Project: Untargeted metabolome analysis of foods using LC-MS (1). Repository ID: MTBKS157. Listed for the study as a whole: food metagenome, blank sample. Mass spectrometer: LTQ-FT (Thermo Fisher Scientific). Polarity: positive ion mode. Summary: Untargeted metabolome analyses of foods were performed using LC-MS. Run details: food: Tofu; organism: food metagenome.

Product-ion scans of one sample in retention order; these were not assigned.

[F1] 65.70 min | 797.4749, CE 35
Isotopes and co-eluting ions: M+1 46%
25-100%:
599.3030, 441.3484, 600.3339, 423.3510, 442.4079, 581.6528
5-25%:
424.4100, 616.9748, 582.3975, 618.0882

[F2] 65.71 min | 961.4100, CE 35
25-100%:
801.5328

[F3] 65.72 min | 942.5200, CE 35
25-100%:
247.1097

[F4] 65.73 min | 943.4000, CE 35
25-100%:
441.2878, 797.6363, 599.3083
5-25%:
883.2390, 423.1451, 299.9270

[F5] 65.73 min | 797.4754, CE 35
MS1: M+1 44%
25-100%:
600.3443, 599.3235, 441.2930, 442.2965
5-25%:
617.9407, 424.4280, 423.3280, 582.4684, 616.9451, 581.4768

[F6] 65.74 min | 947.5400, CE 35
25-100%:
415.3221, 756.4356, 885.6150
5-25%:
505.1569

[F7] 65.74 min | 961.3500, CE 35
25-100%:
502.2800, 814.3542, 846.1895, 371.2993
5-25%:
594.7050

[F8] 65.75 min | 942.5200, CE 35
25-100%:
835.7720, 685.9533

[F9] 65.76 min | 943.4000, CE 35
25-100%:
879.3804

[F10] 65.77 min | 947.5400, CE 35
25-100%:
621.0906, 930.7809, 480.5157

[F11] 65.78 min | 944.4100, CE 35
25-100%:
797.2419, 599.3104, 617.1155, 441.2437, 798.3204, 600.3543
5-25%:
423.3331, 618.1314, 442.2035, 634.9836

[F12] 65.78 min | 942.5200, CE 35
25-100%:
433.0616

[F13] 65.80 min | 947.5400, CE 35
25-100%:
801.5825, 470.8298, 507.1159
5-25%:
610.8717

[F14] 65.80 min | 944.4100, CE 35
25-100%:
797.1818, 599.3044, 616.9899, 441.2524
5-25%:
423.3234, 605.1058, 600.2515, 635.1409, 798.2266, 581.4664

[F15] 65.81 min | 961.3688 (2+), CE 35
25-100%:
1863.3391
5-25%:
1877.6024, 1834.2972, 1919.8827, 1819.7206, 1921.9866, 1915.5128, 1899.2180, 1630.1633, 1846.9978

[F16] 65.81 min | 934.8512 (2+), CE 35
25-100%:
1861.8367, 1842.4845
5-25%:
1741.7522, 1812.7042, 1828.6536, 1858.3734, 1846.0314, 1731.6061, 1835.6068, 1754.1715

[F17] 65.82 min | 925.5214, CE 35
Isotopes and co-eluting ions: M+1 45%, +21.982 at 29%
25-100%:
688.3096, 462.4916, 581.6987, 294.5755

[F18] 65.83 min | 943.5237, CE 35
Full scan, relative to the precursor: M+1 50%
25-100%:
798.9952, 424.4592, 600.9714, 553.4068, 304.9917, 606.5161, 619.3342
5-25%:
799.6232, 809.2534, 600.2564

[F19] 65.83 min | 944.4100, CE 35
25-100%:
797.1962, 599.2903, 617.0528, 441.2697
5-25%:
423.3194, 798.2726, 605.1150, 781.0131, 581.3802, 600.2922

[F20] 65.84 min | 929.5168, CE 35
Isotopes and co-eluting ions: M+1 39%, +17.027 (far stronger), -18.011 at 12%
25-100%:
599.1634, 527.8138

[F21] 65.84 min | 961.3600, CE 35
25-100%:
517.1430

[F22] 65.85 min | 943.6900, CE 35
25-100%:
797.1931, 599.2865, 441.2798, 617.0576
5-25%:
423.2696, 581.4814, 634.9514, 604.9023, 458.4738, 781.1609

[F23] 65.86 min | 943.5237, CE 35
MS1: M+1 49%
25-100%:
458.8094, 600.4516, 927.6054, 407.3942, 765.2014, 546.5431, 442.3503, 798.1610, 798.9330, 443.4197

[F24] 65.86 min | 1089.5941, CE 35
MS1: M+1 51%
25-100%:
960.4679, 758.5124

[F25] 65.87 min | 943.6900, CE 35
25-100%:
797.1494, 441.3348, 599.5031, 617.0504, 598.9025
5-25%:
423.4001, 605.3325, 634.7985, 780.9644, 581.2595

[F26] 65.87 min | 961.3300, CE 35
25-100%:
442.4910, 877.7731, 351.4965, 636.2059

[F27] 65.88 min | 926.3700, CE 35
25-100%:
341.0288

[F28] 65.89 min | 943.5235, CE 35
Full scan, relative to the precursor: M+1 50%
25-100%:
797.2967, 617.0559, 599.4173, 423.3274, 441.2490, 925.0485
5-25%:
581.4898, 767.2849, 635.0273, 458.8365

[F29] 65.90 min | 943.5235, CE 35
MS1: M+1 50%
25-100%:
799.1651, 600.2227, 772.4631, 443.4770
5-25%:
618.0042

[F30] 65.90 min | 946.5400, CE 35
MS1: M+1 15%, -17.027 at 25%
25-100%:
572.1949, 827.8499

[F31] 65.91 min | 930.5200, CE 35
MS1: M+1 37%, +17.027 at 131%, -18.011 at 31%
25-100%:
798.4170, 618.1017, 597.8126

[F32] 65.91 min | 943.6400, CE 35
25-100%:
797.2193, 599.4036, 441.1528, 617.1981
5-25%:
605.0983, 925.2541, 781.3154, 581.3740, 551.3949
0-5%:
763.1165

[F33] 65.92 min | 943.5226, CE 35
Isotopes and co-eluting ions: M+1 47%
25-100%:
797.3267, 581.7028, 617.0748, 423.3455, 599.3062
5-25%:
441.1149, 762.4940, 648.9318, 405.2219, 871.6718

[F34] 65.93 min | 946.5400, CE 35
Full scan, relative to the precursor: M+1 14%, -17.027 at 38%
25-100%:
599.2779, 873.2066, 777.7064, 444.0979, 658.4930, 425.6873, 442.1360, 609.2006, 788.2351
5-25%:
602.1902

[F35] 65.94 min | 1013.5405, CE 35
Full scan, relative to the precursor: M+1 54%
25-100%:
563.6410, 995.2043

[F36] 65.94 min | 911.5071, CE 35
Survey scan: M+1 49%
25-100%:
303.3525, 753.6122

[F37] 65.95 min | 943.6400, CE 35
25-100%:
797.2219, 599.3157, 616.8764, 780.9334, 581.3342, 423.3724, 441.2386, 605.3642, 635.1884
5-25%:
763.0206

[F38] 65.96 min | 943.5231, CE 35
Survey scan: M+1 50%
25-100%:
599.4778, 797.3108
5-25%:
423.2744, 819.5632, 581.3688, 405.4628, 301.0832, 862.4079
0-5%:
924.5695

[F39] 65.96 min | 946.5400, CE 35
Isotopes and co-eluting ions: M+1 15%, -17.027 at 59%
25-100%:
777.8879, 882.4009, 712.5111, 928.8310, 566.4477, 873.4252, 800.4286, 828.5381, 799.0306
5-25%:
807.4261

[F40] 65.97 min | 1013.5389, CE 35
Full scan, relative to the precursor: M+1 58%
25-100%:
981.2642, 1008.9347
5-25%:
840.3445

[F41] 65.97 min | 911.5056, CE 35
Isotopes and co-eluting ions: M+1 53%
25-100%:
572.6700
5-25%:
573.9542

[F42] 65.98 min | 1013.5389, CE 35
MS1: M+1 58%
25-100%:
797.2686

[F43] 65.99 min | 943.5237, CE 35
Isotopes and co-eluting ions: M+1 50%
25-100%:
797.1895, 599.2935, 616.9964, 441.3074, 798.2463
5-25%:
600.4263, 423.3423, 605.1426, 581.3616, 442.2715

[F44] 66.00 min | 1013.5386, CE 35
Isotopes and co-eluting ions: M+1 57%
25-100%:
326.4071

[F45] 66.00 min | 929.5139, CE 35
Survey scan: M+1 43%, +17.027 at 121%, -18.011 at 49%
25-100%:
634.6025, 798.3812, 600.8259, 618.4128, 423.3621, 599.4814
5-25%:
923.5943

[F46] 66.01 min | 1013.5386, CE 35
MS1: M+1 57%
25-100%:
829.3043, 296.7038, 850.6453, 673.7057, 914.3873
5-25%:
702.3879

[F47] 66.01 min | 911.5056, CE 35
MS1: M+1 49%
25-100%:
411.5248, 635.0566, 848.6293

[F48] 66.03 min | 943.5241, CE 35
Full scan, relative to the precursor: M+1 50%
25-100%:
797.1857, 599.3237, 798.3011, 617.1376, 441.2780, 600.2794
5-25%:
423.3132, 442.3167, 618.1540, 581.3033

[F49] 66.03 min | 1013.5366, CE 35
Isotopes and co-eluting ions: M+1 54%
25-100%:
951.5405, 852.8785, 684.7840

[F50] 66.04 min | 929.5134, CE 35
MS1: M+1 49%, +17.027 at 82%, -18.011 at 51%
25-100%:
313.3962, 913.0712, 529.2134, 862.0744

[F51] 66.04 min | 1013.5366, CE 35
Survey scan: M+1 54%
25-100%:
490.5513, 310.1678

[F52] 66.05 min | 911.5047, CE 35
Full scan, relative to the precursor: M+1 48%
25-100%:
872.2640, 587.7903
5-25%:
470.2019, 473.5536

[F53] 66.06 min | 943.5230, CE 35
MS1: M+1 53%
25-100%:
797.2228, 441.3150, 599.4661, 617.1246, 423.0261, 600.3088
5-25%:
843.2827, 778.7449, 798.5486, 581.5300

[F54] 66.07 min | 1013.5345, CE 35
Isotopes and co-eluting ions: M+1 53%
25-100%:
489.7550

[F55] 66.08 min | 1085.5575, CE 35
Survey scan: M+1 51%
25-100%:
860.2914, 755.3857, 1049.1129, 683.4998, 582.2867

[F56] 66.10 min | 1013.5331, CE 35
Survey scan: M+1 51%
25-100%:
956.0269

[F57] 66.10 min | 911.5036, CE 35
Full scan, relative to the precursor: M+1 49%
25-100%:
297.2415, 837.1414, 793.7747, 466.5172, 894.0533, 444.8037

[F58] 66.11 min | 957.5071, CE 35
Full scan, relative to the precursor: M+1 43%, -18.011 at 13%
25-100%:
884.0939, 849.8395, 615.3320, 595.5063, 672.1991
5-25%:
619.4295

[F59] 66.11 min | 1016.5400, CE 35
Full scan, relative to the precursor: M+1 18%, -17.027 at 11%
25-100%:
762.0565, 738.9728
5-25%:
635.4017

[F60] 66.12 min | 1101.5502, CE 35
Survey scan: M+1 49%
25-100%:
943.1044, 587.0009

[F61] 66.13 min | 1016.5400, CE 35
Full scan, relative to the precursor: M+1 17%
25-100%:
625.0790, 923.2487
5-25%:
538.0508

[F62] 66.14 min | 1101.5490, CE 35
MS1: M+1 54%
25-100%:
1024.7922, 834.5087, 762.1691
5-25%:
406.7840

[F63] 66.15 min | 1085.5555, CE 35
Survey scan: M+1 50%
25-100%:
608.2224, 1012.7709, 910.1310, 636.9585, 1006.5535, 1075.1978, 777.1914, 923.1420

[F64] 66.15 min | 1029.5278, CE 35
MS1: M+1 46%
25-100%:
735.1118

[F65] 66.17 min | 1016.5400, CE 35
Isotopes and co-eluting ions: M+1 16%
25-100%:
953.8557
5-25%:
629.2693, 319.7067

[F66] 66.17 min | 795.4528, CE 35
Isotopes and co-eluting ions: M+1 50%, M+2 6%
25-100%:
597.3924, 439.3061, 421.4047
5-25%:
579.3696, 614.9639, 615.5710, 271.2919
0-5%:
381.3480, 273.2763, 297.3401

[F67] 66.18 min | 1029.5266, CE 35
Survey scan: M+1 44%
25-100%:
847.4891, 924.7408, 561.2144

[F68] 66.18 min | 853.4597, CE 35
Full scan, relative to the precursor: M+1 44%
25-100%:
840.7530, 453.5168, 806.8687, 577.6528, 789.8970, 705.3760, 658.0695, 629.5103, 819.7223

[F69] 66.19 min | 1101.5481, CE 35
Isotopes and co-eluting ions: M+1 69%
25-100%:
941.9430, 700.0213, 1065.5757
5-25%:
629.4871, 631.8549, 627.6061, 423.1965

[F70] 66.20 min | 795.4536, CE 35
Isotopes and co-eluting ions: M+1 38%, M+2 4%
25-100%:
597.3860, 439.3403, 421.2630
5-25%:
615.3690, 579.4000, 614.7089
0-5%:
456.8766, 551.6116

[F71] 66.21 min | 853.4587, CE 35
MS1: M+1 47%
25-100%:
803.9734, 817.2531, 255.2542, 439.9637

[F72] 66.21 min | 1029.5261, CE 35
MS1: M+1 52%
25-100%:
763.5491, 677.6398, 488.3312, 598.2654

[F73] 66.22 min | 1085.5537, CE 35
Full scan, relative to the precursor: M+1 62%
25-100%:
959.6597, 1030.9246, 925.6318, 1007.3167
5-25%:
480.3973

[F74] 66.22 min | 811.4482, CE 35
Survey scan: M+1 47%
25-100%:
455.2667, 613.4540
5-25%:
631.3626, 798.5634, 437.2895, 595.3444, 635.2825, 472.3425, 750.4208, 436.2781

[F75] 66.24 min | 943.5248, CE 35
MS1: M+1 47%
25-100%:
872.5034, 548.9504, 505.4632, 806.1075
5-25%:
497.5287, 907.2925

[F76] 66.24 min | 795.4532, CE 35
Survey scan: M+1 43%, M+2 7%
25-100%:
597.3381, 439.2629, 421.4418
5-25%:
615.1993, 579.4832
0-5%:
403.4190, 439.9633

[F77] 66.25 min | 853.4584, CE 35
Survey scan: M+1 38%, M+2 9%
25-100%:
738.2204, 834.9626, 703.1960
5-25%:
452.2816, 423.2885

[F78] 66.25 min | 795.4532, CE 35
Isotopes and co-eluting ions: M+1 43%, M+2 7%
25-100%:
598.3410, 439.2791, 440.3970, 597.2891, 616.1978, 422.4134
5-25%:
421.3175, 615.4754, 579.6284, 614.6746

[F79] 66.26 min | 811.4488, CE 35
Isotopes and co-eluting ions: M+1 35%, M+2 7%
25-100%:
613.3581, 455.4508, 437.3616
5-25%:
630.9830, 792.9846, 595.3982, 419.4555, 648.4595, 479.2850, 473.2482

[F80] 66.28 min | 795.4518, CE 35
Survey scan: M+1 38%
25-100%:
598.3644, 597.2766, 439.4130, 440.4279, 422.4652, 616.0456
5-25%:
615.0524, 580.3196
0-5%:
404.4252, 382.4106

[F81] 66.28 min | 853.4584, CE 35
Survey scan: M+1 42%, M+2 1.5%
25-100%:
819.4858, 835.2341, 416.4393, 774.6361, 333.3797
5-25%:
424.4349, 612.8412, 836.0561, 579.8063, 552.5230

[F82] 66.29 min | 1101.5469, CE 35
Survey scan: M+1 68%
25-100%:
797.1976, 1066.2859, 1079.3418, 432.4868
5-25%:
824.7611

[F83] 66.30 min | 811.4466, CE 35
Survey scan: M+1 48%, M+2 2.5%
25-100%:
613.3335, 455.3604, 795.7461, 437.2587
5-25%:
419.4652, 631.2012, 648.4932, 362.8373, 533.2231, 793.0200

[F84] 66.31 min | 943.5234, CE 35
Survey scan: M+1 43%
25-100%:
797.2673, 599.4274, 441.3214, 616.6933, 820.2487, 824.1282
5-25%:
763.0419, 870.0779, 819.6232, 423.4387

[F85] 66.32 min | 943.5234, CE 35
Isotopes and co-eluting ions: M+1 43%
25-100%:
619.1006, 781.0062, 775.2498, 601.5970
5-25%:
798.2993, 839.6894

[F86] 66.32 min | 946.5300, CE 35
25-100%:
822.6381, 856.2062, 740.4377, 800.3535, 887.3186
5-25%:
928.6613, 443.1793, 784.1351

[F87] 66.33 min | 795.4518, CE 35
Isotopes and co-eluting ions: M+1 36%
25-100%:
598.4661, 440.3566, 597.5087, 439.4539, 615.9478, 422.2183
5-25%:
421.4136, 615.0709, 616.6227
0-5%:
632.8569

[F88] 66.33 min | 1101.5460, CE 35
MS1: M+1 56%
25-100%:
442.0656, 1066.5189, 871.1991, 1039.6477, 910.4471
5-25%:
1084.1130

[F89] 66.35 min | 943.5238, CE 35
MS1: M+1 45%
25-100%:
797.2036, 599.2729, 819.6554
5-25%:
441.2868, 423.3465, 605.2715, 581.3387, 781.2736, 805.2175, 683.6188

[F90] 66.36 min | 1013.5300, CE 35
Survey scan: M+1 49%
25-100%:
788.4192, 523.3275, 517.1373
5-25%:
597.2598

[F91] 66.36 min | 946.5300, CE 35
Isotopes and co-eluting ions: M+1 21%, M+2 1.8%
25-100%:
602.7764, 727.0317, 672.2058, 700.3075, 899.1301, 798.8797, 602.0502

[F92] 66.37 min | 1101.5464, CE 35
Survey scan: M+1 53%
25-100%:
357.0149, 1004.1772, 1066.8257

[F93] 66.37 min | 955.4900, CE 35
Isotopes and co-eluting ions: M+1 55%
25-100%:
423.3162, 793.3239, 372.3316, 437.3477, 405.1125, 581.2074, 803.2730, 782.1962
5-25%:
786.2493, 899.2171

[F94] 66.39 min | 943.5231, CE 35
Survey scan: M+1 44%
25-100%:
797.3625, 599.0767, 617.4329, 441.1357
5-25%:
616.6884, 496.3040, 581.3074, 423.3118, 774.9586, 779.2822

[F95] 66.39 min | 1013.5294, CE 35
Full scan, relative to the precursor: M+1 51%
25-100%:
690.0385, 913.8877

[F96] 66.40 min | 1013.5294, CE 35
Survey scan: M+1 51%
25-100%:
716.6338, 325.3563
5-25%:
692.3624

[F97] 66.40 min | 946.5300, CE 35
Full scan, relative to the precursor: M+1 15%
25-100%:
866.4955, 800.4750, 823.0463, 610.2869, 908.3772, 853.3026, 498.1715, 927.8913, 902.4938
5-25%:
615.0145

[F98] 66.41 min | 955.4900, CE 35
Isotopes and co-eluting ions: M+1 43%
25-100%:
893.8382, 581.5826, 580.9609, 423.3030, 801.8091, 911.4319, 512.8141
5-25%:
907.6073, 820.4663, 453.6625

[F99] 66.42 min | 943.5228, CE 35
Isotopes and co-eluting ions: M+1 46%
25-100%:
600.4305, 703.9469, 632.3275, 798.1691, 701.2083
5-25%:
875.0433

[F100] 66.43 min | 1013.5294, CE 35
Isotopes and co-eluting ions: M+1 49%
25-100%:
271.6668, 953.7570

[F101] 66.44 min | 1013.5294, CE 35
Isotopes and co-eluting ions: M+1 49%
25-100%:
951.3950, 426.3220, 880.9890
5-25%:
383.7034, 911.0120, 772.6599, 540.5566

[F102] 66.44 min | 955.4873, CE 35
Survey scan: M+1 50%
25-100%:
581.2157, 656.0110, 423.3979, 597.4236, 919.7117, 525.9164
5-25%:
598.8230, 405.3854, 881.9919, 787.2995

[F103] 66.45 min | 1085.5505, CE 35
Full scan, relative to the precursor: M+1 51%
25-100%:
571.8115

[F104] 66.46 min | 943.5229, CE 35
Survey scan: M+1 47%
25-100%:
920.6202, 928.7866, 582.4205, 600.4775, 738.4891, 599.3630, 605.6910
5-25%:
573.2753, 798.3195, 898.3101

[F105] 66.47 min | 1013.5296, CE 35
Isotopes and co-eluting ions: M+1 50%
25-100%:
705.6951, 986.8428, 745.7620

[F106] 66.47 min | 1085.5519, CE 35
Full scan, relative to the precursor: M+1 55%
25-100%:
856.7039, 1068.4102, 1042.9106, 617.9092, 547.1389

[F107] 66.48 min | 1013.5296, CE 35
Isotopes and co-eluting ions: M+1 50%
25-100%:
983.6687, 929.4381, 952.6924

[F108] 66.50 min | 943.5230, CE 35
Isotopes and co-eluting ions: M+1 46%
25-100%:
600.2155, 599.4809, 424.3182, 819.9444, 933.0723, 767.5604, 537.5692, 363.6712
5-25%:
797.6201, 897.8058

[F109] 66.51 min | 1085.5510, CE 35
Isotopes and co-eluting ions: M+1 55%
25-100%:
622.8912, 682.6470

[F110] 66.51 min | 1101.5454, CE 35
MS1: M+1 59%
25-100%:
969.6523, 1067.2761, 759.2363, 606.8783
5-25%:
408.0427

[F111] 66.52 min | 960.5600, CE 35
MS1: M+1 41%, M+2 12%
25-100%:
814.1584, 921.8018, 831.1995, 504.4856, 604.1865, 619.7217
5-25%:
895.5404, 607.6564

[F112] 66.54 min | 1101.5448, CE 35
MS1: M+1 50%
25-100%:
1002.0874, 1057.5459, 999.5941

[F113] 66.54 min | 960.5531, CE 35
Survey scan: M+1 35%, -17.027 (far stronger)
25-100%:
787.2526, 728.8040, 664.4293, 445.1647, 442.0737

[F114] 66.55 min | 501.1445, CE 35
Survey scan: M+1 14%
25-100%:
320.8152, 338.8310, 482.5543, 483.2104, 324.9138
5-25%:
303.0870, 162.9856, 465.2210, 461.8338, 446.3979

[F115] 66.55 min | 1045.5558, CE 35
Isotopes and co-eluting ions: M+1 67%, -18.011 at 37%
25-100%:
699.2301, 982.4011, 1007.3677, 868.6339
5-25%:
797.1580, 622.8409

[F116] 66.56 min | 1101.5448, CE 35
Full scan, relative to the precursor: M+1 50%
25-100%:
1085.9344, 958.0468, 1084.0823, 916.1062

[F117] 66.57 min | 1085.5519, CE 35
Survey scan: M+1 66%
25-100%:
992.1134, 980.5735, 852.5511, 1049.2477, 847.4033
5-25%:
313.2472, 906.6635

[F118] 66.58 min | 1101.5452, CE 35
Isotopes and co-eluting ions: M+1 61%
25-100%:
829.0596, 661.6085, 823.5333
